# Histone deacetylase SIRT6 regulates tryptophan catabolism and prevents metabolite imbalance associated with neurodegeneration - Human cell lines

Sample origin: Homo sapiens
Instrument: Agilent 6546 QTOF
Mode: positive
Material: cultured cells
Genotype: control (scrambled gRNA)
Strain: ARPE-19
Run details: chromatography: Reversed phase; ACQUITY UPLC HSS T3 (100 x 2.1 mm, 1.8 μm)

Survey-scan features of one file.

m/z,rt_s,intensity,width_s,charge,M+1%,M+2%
708.398,720,1.6e4,105,2,78,-
251.161,721,7.6e4,5,-,-,-
137.132,721,2.9e4,6,-,-,-
613.330,721,2.6e4,139,1,32,-
211.169,721,1.8e4,8,-,-,-
295.187,723,7.6e4,5,-,-,-
233.151,723,3.6e4,5,-,-,-
788.461,724,1.2e5,169,-,-,-
309.203,724,7.1e4,5,-,-,-
89.008,724,3.2e4,108,-,-,-
292.102,725,4.2e4,158,-,-,-
371.326,725,2.9e4,5,-,-,-
892.978,725,2.2e4,122,-,-,-
613.999,726,1.6e4,138,-,-,-
372.310,728,7.9e4,5,-,-,-
449.148,728,2.4e4,10,-,-,-
340.248,728,2.1e4,5,-,-,-
317.172,728,2.0e4,5,-,-,-
934.008,728,1.7e4,155,-,-,-
763.035,729,3.6e4,73,3,69,-
893.480,729,1.8e4,129,-,-,-
186.185,730,5.3e4,5,-,-,-
446.311,730,2.4e4,5,-,-,-
118.094,733,3.0e4,54,-,-,-
242.284,733,2.5e4,10,-,-,-
269.172,733,1.8e4,5,-,-,-
245.078,734,1.4e5,5,-,-,-
223.096,734,1.1e5,5,-,-,-
177.054,734,6.2e4,5,-,-,-
229.120,734,2.8e4,5,-,-,-
910.485,734,2.2e4,158,2,96,-
206.096,734,1.9e4,5,-,-,-
773.944,735,7.4e4,153,2,80,-
639.223,735,2.4e4,160,1,33,-
801.943,735,2.0e4,169,1,45,-
367.142,736,2.2e4,167,-,-,-
333.167,738,5.7e4,6,-,-,-
311.184,738,3.5e4,5,-,-,-
356.243,738,3.0e4,5,-,-,-
256.299,738,2.7e4,9,-,-,-
372.065,738,1.8e4,6,-,-,-
327.007,738,1.6e4,6,-,-,-
221.152,739,3.2e4,6,-,-,-
925.003,739,2.4e4,164,-,-,-
891.657,739,2.0e4,152,1,44,-
953.467,739,1.6e4,199,-,-,-
209.153,740,2.5e4,6,-,-,-
265.188,740,1.8e4,6,-,-,-
802.446,740,1.6e4,172,-,-,-
228.195,741,1.2e5,6,1,16,-
210.185,741,1.7e4,6,-,-,-
468.307,743,3.9e4,5,-,-,-
811.950,743,2.9e4,164,-,-,-
694.382,744,3.2e4,152,-,-,-
237.106,745,3.7e4,5,-,-,-
277.177,745,1.9e4,9,-,-,-
515.319,746,7.6e4,5,-,-,-
497.332,746,5.8e4,6,-,-,-
449.347,746,5.2e4,5,-,-,-
493.337,746,4.5e4,5,-,-,-
434.311,746,3.8e4,5,-,-,-
466.228,746,3.1e4,5,-,-,-
90.055,749,1.9e4,377,-,-,-
329.229,750,5.8e4,8,-,-,-
330.229,750,2.5e4,6,-,-,-
924.501,750,2.4e4,153,-,-,-
216.138,751,5.3e4,5,-,-,-
92.503,753,3.7e4,133,-,-,-
437.192,754,9.2e4,5,1,27,-
432.237,754,4.4e4,5,-,-,-
453.166,754,3.7e4,5,-,-,-
366.139,755,1.2e5,174,-,-,-
69.993,755,3.5e4,122,-,-,-
787.959,756,1.4e5,173,-,-,-
213.148,756,7.1e4,5,-,-,-
195.138,756,5.0e4,5,-,-,-
812.451,756,2.4e4,159,-,-,-
186.981,758,5.0e4,145,-,-,-
154.130,758,3.3e4,9,-,-,-
318.190,758,3.2e4,6,-,-,-
869.452,758,3.0e4,86,-,-,-
346.222,758,2.5e4,11,-,-,-
92.005,758,2.3e4,138,-,-,-
817.387,758,1.9e4,68,-,-,-
336.141,759,8.3e4,5,-,-,-
359.217,759,4.5e4,5,-,-,-
328.357,759,1.9e4,8,-,-,-
300.289,760,7.3e4,6,1,20,-
310.235,761,1.2e5,6,1,20,-
288.252,761,1.2e5,6,1,23,-
295.189,761,5.4e4,9,-,-,-
427.313,761,2.6e4,5,-,-,-
250.216,763,8.2e4,10,1,18,-
291.242,763,7.7e4,10,-,-,-
249.182,763,5.0e4,10,-,-,-
227.211,763,4.1e4,5,-,-,-
125.096,763,3.9e4,10,-,-,-
109.101,763,3.5e4,10,-,-,-
149.132,763,3.5e4,9,-,-,-
868.951,763,3.3e4,81,-,-,-
95.085,763,3.1e4,10,-,-,-
817.052,763,2.6e4,51,-,-,-
107.085,763,2.3e4,9,-,-,-
125.132,763,1.8e4,10,-,-,-
143.959,763,1.8e4,145,-,-,-
121.101,764,4.4e4,10,-,-,-
83.085,764,4.2e4,10,-,-,-
151.148,764,3.7e4,10,-,-,-
244.226,764,3.4e4,10,-,-,-
213.148,764,2.7e4,6,-,-,-
57.070,764,1.9e4,5,-,-,-
816.920,764,1.7e4,117,-,-,-
200.200,765,9.3e4,5,-,-,-
329.229,765,9.1e4,5,-,-,-
91.039,765,4.1e4,5,-,-,-
280.247,765,3.8e4,5,-,-,-
308.279,765,3.6e4,5,-,-,-
219.195,765,3.5e4,5,-,-,-
494.323,765,3.1e4,4,-,-,-
225.147,765,2.5e4,5,-,-,-
816.718,766,2.1e4,61,-,-,-
925.505,766,1.6e4,165,-,-,-
184.985,769,1.2e5,155,1,8,-
877.955,769,1.9e4,88,2,89,-
91.008,770,4.2e4,133,-,-,-
250.118,770,3.7e4,5,-,-,-
579.636,770,2.2e4,74,3,95,-
815.920,770,1.9e4,115,2,85,-
257.115,770,1.7e4,14,-,-,-
402.357,772,5.8e4,5,-,-,-
328.356,773,3.2e4,8,-,-,-
869.953,773,1.7e4,84,-,-,-
337.234,775,1.1e5,5,1,20,-
360.310,775,6.5e4,5,1,22,-
198.185,775,5.5e4,5,-,-,-
332.279,775,3.1e4,5,-,-,-
197.153,777,3.5e4,6,-,-,-
111.521,777,1.7e4,117,-,-,-
326.341,777,1.6e4,6,-,-,-
332.330,778,1.4e5,6,1,28,-
316.284,779,1.8e4,6,-,-,-
293.208,779,1.8e4,14,-,-,-
112.018,780,6.2e4,140,-,-,-
227.164,780,6.2e4,6,-,-,-
360.216,782,3.7e4,5,-,-,-
214.216,782,2.7e4,9,-,-,-
337.140,782,2.4e4,5,-,-,-
270.315,783,5.9e4,10,1,20,-
272.258,785,1.3e5,6,1,20,-
227.200,785,7.0e4,6,-,-,-
244.226,785,3.2e4,6,-,-,-
696.398,785,2.3e4,93,-,-,-
337.234,788,9.4e4,6,1,21,-
360.310,789,1.9e4,6,-,-,-
792.563,790,2.2e4,204,-,-,-
170.096,792,9.3e4,5,1,19,-
337.104,793,2.8e4,5,-,-,-
387.271,793,1.9e4,13,-,-,-
696.900,793,1.8e4,86,2,58,-
326.377,794,9.4e4,6,1,24,-
229.227,795,3.1e4,5,-,-,-
525.953,795,1.7e4,76,3,68,-
787.925,797,5.0e4,69,2,78,-
297.082,799,3.3e4,4,-,-,-
399.357,799,2.0e4,5,-,-,-
421.338,799,1.7e4,6,-,-,-
167.070,800,4.0e4,8,-,-,-
209.153,800,3.3e4,10,-,-,-
282.206,802,1.9e4,6,-,-,-
236.198,802,1.8e4,5,-,-,-
294.227,805,3.3e4,6,-,-,-
322.258,805,3.0e4,8,-,-,-
525.619,805,2.2e4,70,-,-,-
807.921,808,1.8e4,76,2,87,-
437.311,810,9.0e4,6,-,-,-
414.236,810,8.9e4,4,-,-,-
788.928,810,2.2e4,71,-,-,-
200.200,813,1.3e5,5,-,-,-
387.271,813,2.3e4,6,-,-,-
430.388,813,2.2e4,8,-,-,-
400.211,814,5.3e4,6,1,28,-
377.135,814,4.5e4,6,1,24,-
279.158,815,5.1e4,5,-,-,-
343.245,815,1.8e4,6,-,-,-
338.341,817,1.8e4,40,-,-,-
197.153,819,5.4e4,6,-,-,-
800.949,822,1.9e4,93,-,-,-
261.105,824,4.9e4,6,-,-,-
283.088,824,4.4e4,6,-,-,-
279.101,827,1.2e5,5,-,-,-
298.346,827,9.6e4,16,1,26,-
518.320,827,2.6e4,6,-,-,-
496.338,828,4.6e4,6,-,-,-
372.135,828,2.3e4,4,-,-,-
223.169,829,2.7e4,5,-,-,-
141.071,832,2.7e4,120,-,-,-
788.541,832,2.2e4,179,-,-,-
312.229,834,1.3e5,8,-,-,-
289.153,834,1.2e5,8,1,16,-
267.171,834,8.7e4,6,1,15,-
308.279,834,3.6e4,13,1,22,-
336.310,835,8.4e4,14,1,23,-
357.260,835,7.8e4,15,1,20,-
370.200,835,6.9e4,5,-,-,-
325.143,835,6.2e4,4,-,-,-
269.208,835,5.7e4,13,1,17,-
352.305,835,1.7e4,13,-,-,-
228.232,838,2.6e4,5,-,-,-
780.479,838,2.0e4,203,-,-,-
339.286,839,2.1e4,30,-,-,-
342.299,839,1.9e4,10,-,-,-
327.156,840,6.4e4,5,-,-,-
350.232,840,3.6e4,5,-,-,-
374.253,842,3.8e4,6,1,22,-
311.176,842,2.1e4,5,-,-,-
266.211,843,1.2e5,15,1,20,-
351.177,843,3.6e4,8,-,-,-
221.153,843,2.2e4,13,-,-,-
195.174,845,2.6e4,5,-,-,-
257.147,847,3.4e4,79,-,-,-
235.169,848,8.7e4,6,-,-,-
249.184,848,3.6e4,6,-,-,-
156.042,849,9.4e4,78,-,-,-
336.310,849,4.4e4,8,-,-,-
436.393,850,4.6e4,5,-,-,-
338.266,850,4.4e4,6,-,-,-
853.470,850,2.5e4,8,1,60,-
316.284,850,2.0e4,6,-,-,-
65.012,852,4.5e4,504,-,-,-
140.076,852,2.0e4,130,-,-,-
455.345,852,1.8e4,5,-,-,-
809.442,853,3.6e4,8,1,55,20
804.477,853,2.8e4,76,1,56,-
322.271,853,1.6e4,8,-,-,-
489.339,854,1.8e4,11,-,-,-
322.237,855,1.3e5,5,-,-,-
765.417,857,3.9e4,6,1,52,-
760.461,857,2.8e4,6,1,52,-
402.408,857,1.9e4,10,-,-,-
445.312,858,3.2e4,11,1,27,-
721.390,859,3.7e4,8,1,50,-
351.261,859,2.4e4,8,-,-,-
716.435,859,2.3e4,8,1,45,-
176.139,859,2.0e4,63,-,-,-
401.286,860,4.7e4,13,-,-,-
365.135,860,4.2e4,9,-,-,-
336.310,860,3.4e4,9,-,-,-
313.234,862,6.8e4,9,-,-,-
677.365,862,3.7e4,6,1,38,-
672.409,862,2.1e4,5,1,39,-
292.284,863,4.0e4,6,-,-,-
421.231,863,2.9e4,6,-,-,-
444.307,863,2.3e4,6,-,-,-
247.226,863,1.9e4,6,-,-,-
277.179,864,9.2e4,5,-,-,-
633.338,864,2.6e4,8,1,42,-
449.286,864,2.3e4,5,-,-,-
388.211,864,1.7e4,9,-,-,-
405.260,865,2.1e4,5,-,-,-
361.234,867,4.9e4,8,1,25,-
384.310,867,2.9e4,9,1,25,-
589.312,867,2.1e4,8,1,39,-
79.989,868,2.8e4,273,-,-,-
317.208,868,2.8e4,8,-,-,-
358.200,869,1.8e4,5,-,-,-
219.174,870,1.2e5,6,1,19,-
213.148,873,4.9e4,5,-,-,-
297.146,873,3.5e4,5,-,-,-
367.208,873,2.6e4,19,1,23,-
390.284,873,1.6e4,16,1,37,-
177.134,876,1.8e4,49,-,-,-
411.092,877,9.8e4,5,1,39,-
389.110,877,1.9e4,5,-,-,-
383.203,878,9.8e4,5,-,-,-
406.279,878,4.2e4,4,-,-,-
162.907,878,2.8e4,144,-,-,-
59.060,879,4.5e4,188,-,-,-
283.224,879,3.9e4,13,1,18,-
327.250,881,3.9e4,26,-,-,-
732.551,882,1.4e5,5,1,47,14
184.985,882,1.1e5,41,1,6,38
758.567,882,1.0e5,5,1,47,17
730.537,882,9.4e4,5,1,46,-
812.539,882,8.9e4,103,1,55,16
291.229,882,7.6e4,6,-,-,-
788.614,882,5.6e4,5,1,52,-
756.551,882,5.4e4,5,1,43,-
813.682,882,5.3e4,5,1,47,25
314.305,882,4.6e4,6,-,-,-
754.533,882,4.5e4,6,1,41,-
680.478,882,4.5e4,9,1,51,15
762.598,882,4.0e4,5,1,49,-
725.507,882,3.9e4,100,1,64,20
834.521,882,3.8e4,76,1,51,-
782.494,882,3.7e4,153,1,52,-
690.505,882,3.6e4,101,1,41,24
716.520,882,3.6e4,110,1,40,-
752.518,882,3.1e4,10,1,46,-
704.522,882,3.0e4,5,1,42,-
816.645,882,3.0e4,5,1,55,-
780.549,882,2.9e4,16,1,51,-
103.955,882,2.6e4,204,-,-,-
784.581,882,2.4e4,5,-,-,-
746.567,882,2.0e4,94,-,-,-
720.551,882,1.9e4,79,1,46,-
810.596,882,1.9e4,6,-,-,-
787.667,882,1.8e4,6,-,-,-
784.507,882,1.7e4,137,1,51,-
778.533,882,1.7e4,14,-,-,-
801.682,882,1.6e4,5,-,-,-
810.523,882,1.6e4,69,1,46,-
317.114,883,3.1e4,6,-,-,-
712.487,883,2.1e4,74,-,-,-
909.544,883,2.0e4,157,-,-,-
330.072,883,1.9e4,91,-,-,-
149.023,883,1.7e4,5,-,-,-
132.003,887,3.2e4,195,-,-,-
547.380,887,1.7e4,10,-,-,-
361.234,888,2.8e4,5,-,-,-
368.424,889,2.5e4,24,1,31,-
609.338,889,2.3e4,5,-,-,-
498.398,889,1.7e4,10,-,-,-
503.354,891,2.5e4,10,1,40,-
459.328,892,3.4e4,9,1,35,-
140.903,893,1.8e4,103,-,-,-
415.302,894,4.7e4,9,1,26,-
138.906,894,2.9e4,96,-,-,-
907.347,897,3.5e4,15,1,61,24
352.245,901,3.1e4,6,-,-,-
319.224,901,2.1e4,53,-,-,-
747.490,902,2.3e4,94,1,52,-
96.921,902,2.0e4,101,-,-,-
283.224,903,6.9e4,6,1,18,-
198.862,903,2.4e4,86,-,-,-
414.182,903,1.9e4,4,-,-,-
378.263,904,1.3e5,10,1,27,-
371.161,904,2.9e4,9,-,-,-
196.865,904,2.5e4,88,-,-,-
355.187,906,1.1e5,10,1,25,-
333.205,906,1.7e4,9,-,-,-
371.276,908,3.6e4,21,1,25,-
379.208,909,1.8e4,6,-,-,-
173.078,911,4.8e4,199,-,-,-
352.245,912,3.1e4,6,-,-,-
368.219,912,1.8e4,8,-,-,-
957.531,916,2.8e4,9,1,73,-
424.270,916,1.7e4,11,2,50,-
441.187,918,1.4e5,5,1,23,-
913.505,918,4.4e4,9,1,66,24
403.232,918,4.3e4,5,-,-,-
908.549,918,2.2e4,9,-,-,-
399.271,918,1.8e4,16,-,-,-
869.479,919,5.3e4,9,1,56,20
864.524,919,2.7e4,9,1,50,-
443.297,919,1.9e4,14,-,-,-
781.527,919,1.8e4,11,1,56,-
825.453,922,5.6e4,8,1,57,20
737.500,922,4.4e4,13,1,70,-
820.497,922,2.3e4,8,1,59,-
661.485,922,1.8e4,8,1,48,-
487.323,922,1.7e4,11,-,-,-
656.529,922,1.7e4,9,1,55,-
781.427,923,5.0e4,9,1,55,17
721.505,923,3.5e4,83,-,-,-
313.213,923,2.1e4,6,-,-,-
309.203,924,5.5e4,5,-,-,-
688.519,924,5.4e4,11,1,41,18
776.471,924,1.7e4,8,1,63,-
693.474,926,1.0e5,11,1,39,10
701.408,926,9.1e4,78,1,48,18
737.401,926,3.9e4,9,1,49,-
722.505,927,2.6e4,78,-,-,-
200.200,927,2.5e4,6,-,-,-
644.493,928,1.1e5,13,1,39,11
693.374,928,2.7e4,8,1,58,-
665.422,928,2.2e4,13,1,43,-
672.524,928,2.1e4,14,1,50,-
337.142,928,1.8e4,6,-,-,-
628.498,932,3.5e4,13,1,34,-
621.396,932,3.3e4,13,1,37,20
261.130,932,2.7e4,267,-,-,-
363.250,932,2.5e4,11,-,-,-
311.219,932,1.8e4,8,-,-,-
354.276,933,2.0e4,6,-,-,-
331.201,933,1.8e4,5,-,-,-
584.472,934,5.4e4,14,1,33,-
577.370,934,5.1e4,11,1,28,12
540.446,937,9.0e4,13,1,32,8
533.344,937,5.2e4,11,1,31,12
320.315,937,2.0e4,11,-,-,-
489.318,938,4.8e4,11,1,30,15
612.503,938,3.0e4,8,1,34,-
309.203,938,2.9e4,5,-,-,-
617.458,938,2.5e4,8,1,40,-
445.291,939,2.6e4,13,1,31,-
401.265,941,2.8e4,11,1,33,-
363.310,941,2.4e4,11,1,28,-
485.111,944,1.4e5,5,1,45,31
621.505,944,6.3e4,59,-,-,-
501.085,944,4.9e4,5,-,-,-
